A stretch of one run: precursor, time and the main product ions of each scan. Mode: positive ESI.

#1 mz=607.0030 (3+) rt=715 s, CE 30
{206.0577, 100},
{133.0860, 50},
{193.0497, 39},
{184.0444, 32},
{177.1123, 27},
{385.0923, 23},
{206.5594, 22},
{149.0235, 21},
{429.1186, 17},
{237.0760, 16},
{221.1388, 12},
{162.0313, 10},
{473.1450, 10},
{184.5461, 7},
{199.1255, 7},
{281.1023, 7},
{386.0960, 6},
{325.1286, 5}

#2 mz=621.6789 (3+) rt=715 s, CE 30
{206.0577, 100},
{133.0860, 50},
{193.0497, 38},
{184.0444, 30},
{177.1123, 26},
{385.0921, 22},
{206.5593, 22},
{149.0235, 21},
{429.1184, 19},
{237.0761, 16},
{221.1387, 13},
{473.1448, 11},
{162.0312, 11},
{199.1252, 7},
{281.1024, 7},
{184.5460, 6},
{325.1290, 6},
{146.0939, 5}

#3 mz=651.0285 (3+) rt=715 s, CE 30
{206.0576, 100},
{193.0498, 43},
{184.0445, 31},
{177.1123, 31},
{385.0923, 27},
{429.1187, 23},
{206.5594, 23},
{149.0236, 21},
{237.0762, 19},
{221.1387, 14},
{162.0313, 12},
{473.1446, 11},
{281.1024, 9},
{199.1254, 8},
{184.5461, 6},
{386.0954, 6},
{325.1287, 6},
{430.1223, 5}

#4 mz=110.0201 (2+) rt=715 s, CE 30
{68.0318, 100},
{97.4233, 98},
{68.0358, 86},
{99.3114, 28},
{56.9403, 27},
{107.6843, 27},
{128.6974, 26},
{67.4172, 26},
{56.1234, 25}

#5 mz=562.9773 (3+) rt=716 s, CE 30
{206.0577, 100},
{133.0860, 39},
{184.0445, 30},
{206.5594, 23},
{193.0498, 18},
{177.1123, 17},
{385.0924, 16},
{149.0236, 12},
{162.0313, 9},
{429.1189, 9},
{473.1447, 8},
{221.1389, 7},
{184.5461, 7},
{237.0760, 6},
{199.1255, 5},
{281.1026, 4}

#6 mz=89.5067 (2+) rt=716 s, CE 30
{113.9637, 100},
{87.0042, 81},
{131.9743, 59},
{72.9376, 24},
{98.5120, 22},
{96.0093, 14},
{154.9902, 14},
{108.9583, 11},
{77.9991, 7},
{55.9350, 5},
{115.9641, 5},
{75.4964, 4}

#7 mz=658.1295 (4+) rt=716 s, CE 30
{206.0577, 100},
{193.0497, 29},
{184.0444, 27},
{206.5594, 24},
{385.0923, 20},
{429.1187, 15},
{237.0762, 14},
{221.1388, 14},
{473.1451, 11},
{281.1024, 9},
{199.1254, 8},
{325.1289, 7},
{184.5462, 6},
{243.1517, 5}

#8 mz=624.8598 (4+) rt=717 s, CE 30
{206.0577, 100},
{184.0445, 33},
{177.1123, 28},
{193.0498, 28},
{206.5595, 27},
{385.0922, 20},
{221.1386, 13},
{237.0762, 12},
{429.1189, 11},
{473.1451, 11},
{281.1026, 10},
{199.1255, 9},
{325.1289, 7},
{184.5462, 7},
{207.0607, 5},
{243.1518, 4},
{369.1549, 4}

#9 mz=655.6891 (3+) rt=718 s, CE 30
{206.0578, 100},
{184.0445, 33},
{193.0498, 31},
{177.1124, 29},
{206.5595, 27},
{149.0237, 17},
{385.0925, 17},
{237.0765, 14},
{162.0314, 13},
{221.1392, 12},
{429.1190, 11},
{281.1027, 11},
{473.1452, 10},
{325.1296, 8},
{199.1257, 8},
{184.5463, 8},
{146.0940, 6},
{207.0612, 5}

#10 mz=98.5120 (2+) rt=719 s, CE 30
{87.0042, 100},
{72.9376, 85},
{113.9638, 74},
{57.9355, 68},
{81.0703, 61},
{131.9743, 44},
{90.9478, 35},
{56.9429, 32},
{98.5123, 24},
{79.0547, 23},
{96.0095, 20},
{88.0046, 19},
{115.9643, 16},
{116.9721, 15},
{55.0549, 13},
{108.9585, 12},
{97.0097, 11},
{71.0498, 10}

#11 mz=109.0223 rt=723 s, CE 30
{68.6281, 100},
{97.4266, 39},
{87.5032, 30}

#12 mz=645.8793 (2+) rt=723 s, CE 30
{89.0599, 100},
{133.0860, 80},
{206.0578, 75},
{110.0364, 46},
{193.0498, 35},
{177.1124, 34},
{184.0445, 31},
{149.0237, 21},
{102.0676, 21},
{206.5594, 16},
{302.0792, 15},
{221.1390, 15},
{237.0761, 14},
{124.0808, 14},
{117.0912, 12},
{385.0919, 12},
{162.0315, 11},
{146.0940, 10}

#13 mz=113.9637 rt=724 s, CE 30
{68.2633, 100},
{97.4261, 53},
{61.6548, 23},
{88.1565, 22},
{61.2461, 21},
{77.0811, 20},
{79.6377, 20}

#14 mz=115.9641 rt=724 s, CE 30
{68.6386, 100},
{97.4228, 56},
{50.5077, 28},
{57.8368, 26},
{66.8381, 22}

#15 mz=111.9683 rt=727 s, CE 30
{68.1722, 100},
{97.4265, 47},
{60.9986, 15}

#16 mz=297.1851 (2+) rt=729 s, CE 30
{85.0286, 100},
{81.0701, 26},
{67.0548, 24},
{95.0855, 22},
{60.0814, 21},
{88.0395, 17},
{69.0704, 16},
{93.0698, 15},
{105.0700, 15},
{162.1122, 15},
{167.6045, 15},
{194.6280, 15},
{236.6750, 14},
{144.1019, 14},
{256.1544, 13},
{91.0543, 13},
{121.1011, 12},
{79.0546, 12}

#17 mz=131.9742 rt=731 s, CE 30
{97.0096, 100},
{88.0046, 83},
{89.0023, 34},
{98.0075, 30},
{111.0201, 26},
{72.9378, 24}

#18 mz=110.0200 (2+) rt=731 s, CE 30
{69.5820, 100},
{97.4236, 83},
{209.3496, 59},
{182.8494, 58},
{157.7313, 58},
{93.4694, 56},
{91.6000, 55},
{114.2090, 54},
{179.4337, 53},
{56.7785, 47}

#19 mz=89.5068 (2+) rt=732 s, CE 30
{113.9639, 100},
{87.0043, 81},
{131.9744, 55},
{72.9377, 26},
{98.5122, 23},
{154.9905, 14},
{108.9585, 12},
{96.0094, 11},
{77.9992, 7},
{115.9641, 5},
{55.9351, 5},
{75.4966, 4}

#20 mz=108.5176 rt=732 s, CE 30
{97.4276, 100},
{97.4208, 77},
{99.1152, 35},
{84.1644, 32},
{59.5828, 32}

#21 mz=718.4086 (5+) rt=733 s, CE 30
{302.0791, 100},
{302.5807, 34},
{385.0925, 32},
{429.1191, 20},
{281.1026, 17},
{577.1342, 11},
{325.1287, 11},
{473.1458, 11},
{621.1613, 10},
{280.0657, 10},
{303.0823, 9},
{893.5028, 7},
{386.0963, 7},
{715.0016, 7},
{265.1655, 7},
{893.2538, 6},
{398.1003, 6},
{714.8102, 6}

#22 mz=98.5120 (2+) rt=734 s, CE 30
{72.9377, 100},
{87.0042, 62},
{56.9429, 53},
{113.9639, 53},
{57.9354, 46},
{90.9478, 40},
{81.0702, 37},
{131.9744, 29},
{98.5122, 16},
{116.9721, 14},
{96.0095, 14},
{55.9352, 14},
{79.0547, 14},
{97.0097, 11},
{88.0046, 10},
{115.9645, 10},
{108.9584, 7},
{55.0549, 6}

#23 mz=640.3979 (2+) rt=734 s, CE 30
{355.2637, 100},
{373.2743, 42},
{409.1831, 39},
{871.5026, 29},
{427.1938, 28},
{89.0599, 22},
{853.4924, 20},
{133.0860, 18},
{356.2670, 17},
{835.4812, 15},
{302.0792, 15},
{445.2043, 14},
{206.0579, 12},
{407.1670, 12},
{872.5059, 11},
{193.0497, 9},
{110.0364, 8},
{177.1124, 8}

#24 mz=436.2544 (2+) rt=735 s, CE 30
{355.2635, 100},
{409.1829, 32},
{427.1934, 25},
{356.2666, 22},
{463.2150, 19},
{445.2044, 14},
{407.1672, 10},
{410.1860, 9},
{481.2239, 9},
{400.2336, 8},
{391.2272, 6},
{199.1482, 5},
{464.2177, 5},
{147.1170, 5},
{504.2420, 5},
{428.1953, 5},
{373.2744, 4}

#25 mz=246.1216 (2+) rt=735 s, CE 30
{234.6137, 100},
{246.1215, 54},
{235.1153, 38},
{243.6191, 28},
{179.5585, 27},
{95.0856, 23},
{193.5745, 20},
{107.0855, 16},
{105.0698, 15},
{186.5668, 15},
{225.6086, 15},
{83.0858, 14},
{81.0702, 13},
{191.0665, 12},
{93.0698, 12},
{244.1202, 11},
{235.6142, 11},
{206.5820, 11}

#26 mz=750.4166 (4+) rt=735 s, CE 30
{302.0790, 100},
{206.0578, 76},
{237.0761, 38},
{302.5807, 37},
{385.0919, 32},
{221.1388, 20},
{429.1186, 19},
{206.5594, 19},
{577.1347, 18},
{281.1024, 16},
{621.1611, 16},
{325.1291, 10},
{280.0656, 10},
{303.0826, 9},
{473.1457, 9},
{750.4056, 8},
{746.1639, 7},
{386.0964, 7}

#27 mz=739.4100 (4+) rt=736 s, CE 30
{302.0791, 100},
{206.0577, 71},
{237.0762, 37},
{385.0923, 35},
{302.5808, 34},
{429.1195, 20},
{206.5595, 20},
{221.1386, 16},
{281.1022, 16},
{577.1347, 14},
{621.1608, 12},
{325.1285, 10},
{473.1447, 10},
{280.0650, 9},
{398.0997, 9},
{303.0827, 8},
{386.0959, 7},
{734.9019, 7}

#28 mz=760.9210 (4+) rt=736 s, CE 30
{302.0791, 100},
{299.1397, 88},
{475.1719, 48},
{237.0763, 47},
{385.0927, 42},
{302.5807, 36},
{429.1187, 27},
{221.1387, 23},
{281.1023, 22},
{577.1350, 17},
{325.1285, 16},
{398.1002, 16},
{621.1605, 13},
{473.1457, 13},
{280.0658, 12},
{303.0821, 12},
{243.1508, 8},
{386.0965, 8}

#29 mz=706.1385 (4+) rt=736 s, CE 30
{302.0790, 100},
{206.0578, 68},
{302.5807, 36},
{237.0761, 27},
{385.0922, 24},
{206.5594, 17},
{429.1183, 16},
{221.1389, 15},
{281.1023, 13},
{577.1346, 13},
{280.0654, 11},
{621.1618, 9},
{199.1255, 8},
{325.1291, 8},
{935.5126, 8},
{194.0530, 7},
{665.1883, 7},
{473.1435, 6}

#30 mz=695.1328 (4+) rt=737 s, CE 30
{302.0793, 100},
{206.0580, 75},
{193.0499, 70},
{302.5811, 36},
{237.0765, 30},
{385.0927, 30},
{221.1389, 18},
{206.5595, 18},
{429.1190, 17},
{577.1355, 14},
{281.1026, 14},
{199.1256, 13},
{280.0657, 13},
{303.0818, 10},
{325.1299, 9},
{621.1594, 8},
{473.1452, 8},
{194.0534, 8}

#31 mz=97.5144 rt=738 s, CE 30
{72.9377, 100},
{87.0042, 60},
{56.9429, 47},
{90.9478, 39},
{55.9350, 37},
{96.0093, 8},
{57.9354, 7},
{86.0066, 6},
{77.9991, 6},
{70.0659, 6},
{55.0549, 4}

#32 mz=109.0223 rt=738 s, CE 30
{97.4243, 100},
{64.8654, 13},
{54.0429, 13}

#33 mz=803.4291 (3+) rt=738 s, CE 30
{302.0793, 100},
{193.0499, 85},
{206.0579, 63},
{237.0764, 36},
{385.0929, 29},
{177.1124, 29},
{302.5811, 28},
{621.1615, 22},
{184.0447, 22},
{577.1362, 22},
{429.1192, 19},
{803.4318, 17},
{206.5596, 15},
{221.1390, 14},
{281.1025, 14},
{280.0660, 12},
{665.1889, 10},
{303.0824, 8}

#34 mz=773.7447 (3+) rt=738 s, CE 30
{302.0793, 100},
{193.0500, 88},
{206.0580, 60},
{237.0764, 36},
{302.5811, 36},
{385.0926, 31},
{177.1125, 30},
{184.0446, 24},
{621.1622, 22},
{429.1185, 19},
{577.1353, 19},
{206.5596, 13},
{281.1026, 12},
{221.1390, 12},
{280.0658, 12},
{194.0533, 9},
{325.1293, 9},
{665.1896, 8}

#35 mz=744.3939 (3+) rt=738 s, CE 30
{193.0499, 100},
{302.0793, 98},
{206.0579, 66},
{237.0764, 43},
{385.0925, 35},
{177.1125, 34},
{302.5810, 31},
{184.0447, 24},
{621.1622, 23},
{577.1356, 22},
{429.1190, 20},
{221.1388, 18},
{206.5596, 16},
{281.1023, 13},
{280.0662, 12},
{665.1890, 11},
{194.0533, 11},
{733.0515, 10}

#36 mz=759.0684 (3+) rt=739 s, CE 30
{302.0793, 100},
{193.0500, 81},
{206.0580, 60},
{302.5811, 36},
{237.0764, 34},
{177.1125, 32},
{385.0928, 27},
{184.0447, 20},
{577.1350, 18},
{621.1622, 17},
{206.5597, 16},
{429.1191, 15},
{221.1390, 15},
{281.1025, 12},
{280.0660, 9},
{759.0751, 9},
{194.0532, 9},
{665.1884, 8}

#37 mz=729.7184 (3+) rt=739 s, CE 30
{302.0790, 100},
{193.0498, 76},
{206.0578, 55},
{302.5808, 30},
{237.0761, 29},
{177.1123, 29},
{385.0922, 25},
{184.0445, 22},
{429.1183, 16},
{621.1610, 15},
{206.5593, 15},
{577.1351, 15},
{221.1390, 14},
{281.1021, 12},
{280.0656, 11},
{194.0534, 7},
{162.0312, 7},
{665.1882, 7}

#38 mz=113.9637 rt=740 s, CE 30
{107.6817, 100},
{97.4249, 85},
{84.8549, 82}

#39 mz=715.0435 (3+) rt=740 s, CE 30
{302.0792, 100},
{193.0499, 65},
{206.0579, 58},
{149.0237, 39},
{302.5810, 31},
{177.1124, 29},
{237.0762, 23},
{385.0927, 23},
{184.0445, 20},
{206.5595, 14},
{577.1349, 13},
{429.1194, 12},
{281.1027, 12},
{221.1391, 11},
{280.0658, 11},
{621.1617, 11},
{199.1255, 8},
{398.1007, 7}

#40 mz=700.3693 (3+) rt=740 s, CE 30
{302.0790, 100},
{193.0498, 73},
{237.0762, 64},
{206.0577, 50},
{149.0236, 43},
{302.5808, 37},
{385.0923, 28},
{177.1123, 27},
{429.1184, 24},
{665.1877, 20},
{184.0444, 20},
{621.1611, 15},
{577.1345, 15},
{473.1451, 14},
{206.5594, 13},
{221.1387, 12},
{280.0658, 12},
{281.1020, 11}

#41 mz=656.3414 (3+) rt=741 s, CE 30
{302.0793, 100},
{206.0580, 55},
{193.0499, 53},
{302.5808, 35},
{149.0238, 30},
{184.0446, 25},
{177.1125, 24},
{385.0925, 21},
{237.0762, 17},
{206.5596, 14},
{280.0657, 13},
{221.1391, 13},
{281.1026, 10},
{577.1355, 10},
{429.1178, 10},
{621.1591, 7},
{162.0317, 7},
{398.1010, 7}

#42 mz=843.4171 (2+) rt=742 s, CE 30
{193.0499, 100},
{149.0237, 79},
{133.0861, 76},
{302.0792, 75},
{621.1615, 51},
{206.0579, 40},
{237.0763, 36},
{577.1351, 33},
{385.0926, 30},
{177.1124, 29},
{302.5809, 27},
{843.4169, 26},
{622.1652, 17},
{184.0445, 16},
{665.1877, 16},
{429.1187, 14},
{826.3993, 14},
{835.4075, 13}

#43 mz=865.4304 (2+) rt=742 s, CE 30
{302.0790, 100},
{133.0860, 87},
{193.0498, 84},
{149.0237, 66},
{865.4308, 45},
{206.0578, 45},
{621.1614, 38},
{177.1122, 37},
{237.0763, 32},
{302.5808, 31},
{577.1349, 28},
{385.0927, 23},
{856.9172, 20},
{665.1875, 19},
{184.0447, 16},
{429.1187, 14},
{857.4161, 13},
{281.1021, 13}

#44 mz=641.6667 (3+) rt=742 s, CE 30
{302.0789, 100},
{206.0578, 61},
{133.0860, 56},
{193.0498, 45},
{302.5809, 34},
{149.0237, 33},
{177.1123, 32},
{184.0442, 26},
{237.0759, 18},
{385.0925, 17},
{221.1387, 16},
{206.5594, 15},
{280.0657, 14},
{281.1020, 11},
{577.1340, 11},
{398.1020, 10},
{429.1183, 9},
{199.1257, 8}

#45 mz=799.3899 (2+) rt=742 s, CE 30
{193.0498, 100},
{302.0790, 88},
{149.0236, 79},
{133.0860, 77},
{206.0578, 45},
{621.1614, 42},
{237.0762, 39},
{385.0925, 32},
{177.1124, 32},
{577.1349, 31},
{302.5807, 27},
{110.0364, 27},
{184.0447, 18},
{665.1877, 17},
{429.1187, 17},
{799.3895, 16},
{790.8777, 14},
{781.8741, 14}

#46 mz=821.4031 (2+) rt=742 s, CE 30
{302.0792, 100},
{193.0499, 93},
{133.0861, 86},
{149.0237, 71},
{206.0580, 49},
{621.1622, 39},
{177.1126, 36},
{237.0763, 35},
{577.1351, 29},
{302.5809, 29},
{385.0925, 28},
{821.4031, 26},
{184.0447, 19},
{665.1879, 18},
{812.8939, 16},
{429.1190, 15},
{281.1022, 14},
{813.3914, 14}

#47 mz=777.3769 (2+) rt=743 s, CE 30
{302.0791, 100},
{193.0498, 90},
{133.0860, 70},
{149.0237, 67},
{206.0578, 49},
{621.1611, 33},
{237.0762, 33},
{302.5808, 28},
{110.0364, 28},
{385.0925, 25},
{177.1123, 24},
{577.1347, 24},
{184.0445, 19},
{429.1186, 16},
{280.0659, 12},
{281.1023, 11},
{665.1873, 11},
{206.5595, 11}

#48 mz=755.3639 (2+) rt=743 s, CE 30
{193.0499, 100},
{302.0791, 95},
{133.0861, 71},
{149.0237, 69},
{206.0579, 46},
{237.0763, 38},
{621.1610, 38},
{385.0926, 30},
{110.0364, 28},
{177.1124, 27},
{302.5810, 27},
{577.1351, 26},
{184.0446, 19},
{429.1187, 17},
{737.8472, 17},
{665.1876, 14},
{280.0659, 13},
{746.8530, 12}

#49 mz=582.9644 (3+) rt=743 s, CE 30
{302.0791, 100},
{206.0579, 33},
{302.5808, 32},
{133.0861, 32},
{193.0499, 25},
{149.0237, 18},
{177.1124, 15},
{184.0444, 14},
{343.1291, 13},
{280.0659, 11},
{385.0917, 10},
{237.0765, 7},
{303.0823, 6},
{281.1019, 6},
{577.1351, 6},
{206.5599, 6},
{495.2019, 5},
{251.1191, 5}

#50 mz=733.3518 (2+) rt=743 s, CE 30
{302.0791, 100},
{193.0499, 98},
{133.0861, 69},
{149.0237, 64},
{206.0578, 58},
{237.0763, 41},
{621.1614, 34},
{385.0926, 32},
{110.0364, 31},
{302.5809, 27},
{577.1349, 25},
{177.1124, 25},
{184.0446, 20},
{429.1188, 18},
{715.8344, 16},
{281.1024, 13},
{280.0660, 11},
{716.3340, 10}

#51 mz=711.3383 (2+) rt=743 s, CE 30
{193.0499, 100},
{302.0791, 80},
{133.0860, 60},
{149.0237, 59},
{206.0578, 52},
{237.0762, 43},
{385.0924, 33},
{621.1613, 33},
{110.0364, 30},
{577.1353, 24},
{177.1124, 21},
{302.5808, 21},
{184.0445, 20},
{693.8210, 20},
{429.1185, 18},
{694.3209, 12},
{206.5596, 10},
{281.1024, 10}

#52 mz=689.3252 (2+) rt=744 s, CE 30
{193.0499, 100},
{302.0791, 72},
{149.0237, 58},
{206.0578, 45},
{133.0861, 43},
{237.0762, 32},
{385.0924, 24},
{110.0364, 22},
{302.5809, 19},
{621.1609, 19},
{649.0651, 17},
{605.0388, 16},
{577.1351, 15},
{184.0446, 15},
{429.1189, 14},
{177.1124, 14},
{671.8073, 11},
{280.0658, 10}

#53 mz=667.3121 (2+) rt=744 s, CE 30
{193.0499, 100},
{302.0792, 100},
{149.0237, 58},
{133.0861, 54},
{206.0579, 53},
{237.0763, 41},
{385.0925, 33},
{110.0364, 28},
{302.5808, 24},
{621.1609, 22},
{429.1191, 21},
{577.1347, 19},
{184.0446, 19},
{177.1125, 19},
{649.7949, 12},
{280.0661, 11},
{553.7770, 10},
{206.5595, 10}

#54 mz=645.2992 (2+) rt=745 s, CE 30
{302.0790, 100},
{193.0498, 72},
{89.0599, 53},
{206.0578, 49},
{133.0860, 42},
{149.0237, 41},
{237.0762, 30},
{302.5808, 24},
{385.0923, 24},
{110.0364, 21},
{184.0445, 15},
{429.1187, 15},
{577.1354, 14},
{280.0659, 14},
{177.1124, 13},
{621.1606, 12},
{206.5596, 9},
{561.7422, 9}

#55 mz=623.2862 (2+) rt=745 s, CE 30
{302.0791, 100},
{193.0499, 60},
{89.0599, 48},
{206.0578, 39},
{149.0237, 36},
{133.0861, 32},
{302.5808, 27},
{237.0762, 23},
{385.0926, 20},
{110.0364, 16},
{280.0659, 13},
{184.0446, 13},
{429.1191, 11},
{177.1123, 11},
{517.7160, 10},
{577.1351, 10},
{87.0443, 10},
{539.7289, 9}

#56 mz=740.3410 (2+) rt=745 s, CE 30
{302.0792, 100},
{193.0499, 77},
{133.0861, 65},
{206.0579, 57},
{149.0237, 55},
{110.0364, 33},
{103.0391, 28},
{302.5808, 27},
{237.0762, 27},
{177.1124, 27},
{385.0925, 23},
{184.0445, 21},
{577.1348, 14},
{280.0658, 14},
{429.1191, 13},
{398.1004, 13},
{281.1020, 12},
{117.0911, 12}

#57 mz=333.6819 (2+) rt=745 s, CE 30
{113.9638, 100},
{154.9905, 87},
{131.9744, 53},
{254.1317, 21},
{201.1642, 16},
{189.1640, 12},
{133.1015, 11},
{239.1266, 11},
{72.9377, 10},
{119.0858, 10},
{95.0856, 10},
{313.1689, 9},
{107.0857, 9},
{219.1750, 9},
{407.3307, 8},
{187.1482, 7},
{109.1014, 7},
{121.1012, 7}

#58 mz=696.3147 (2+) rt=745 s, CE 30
{302.0793, 100},
{193.0499, 64},
{133.0861, 56},
{206.0580, 50},
{149.0237, 43},
{110.0365, 31},
{103.0391, 28},
{302.5809, 27},
{237.0764, 23},
{177.1126, 22},
{184.0446, 19},
{385.0923, 18},
{280.0658, 13},
{206.5594, 13},
{577.1355, 13},
{398.1003, 10},
{281.1027, 9},
{117.0913, 9}

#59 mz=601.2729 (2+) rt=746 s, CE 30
{302.0791, 100},
{89.0599, 32},
{302.5809, 25},
{133.0860, 20},
{206.0579, 19},
{193.0499, 18},
{149.0237, 12},
{280.0659, 11},
{495.7030, 9},
{487.1890, 8},
{473.6893, 8},
{517.7159, 8},
{465.1771, 7},
{577.1351, 7},
{443.1631, 6},
{177.1124, 6},
{110.0364, 6},
{87.0443, 6}

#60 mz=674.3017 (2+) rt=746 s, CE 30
{302.0792, 100},
{133.0861, 64},
{193.0499, 55},
{206.0579, 49},
{149.0237, 38},
{110.0364, 32},
{302.5809, 28},
{103.0391, 26},
{177.1125, 25},
{184.0446, 22},
{237.0761, 19},
{385.0925, 17},
{101.0599, 17},
{398.0999, 13},
{117.0911, 13},
{280.0662, 12},
{577.1363, 12},
{281.1024, 11}

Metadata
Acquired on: Thermo Scientific Q Exactive Plus
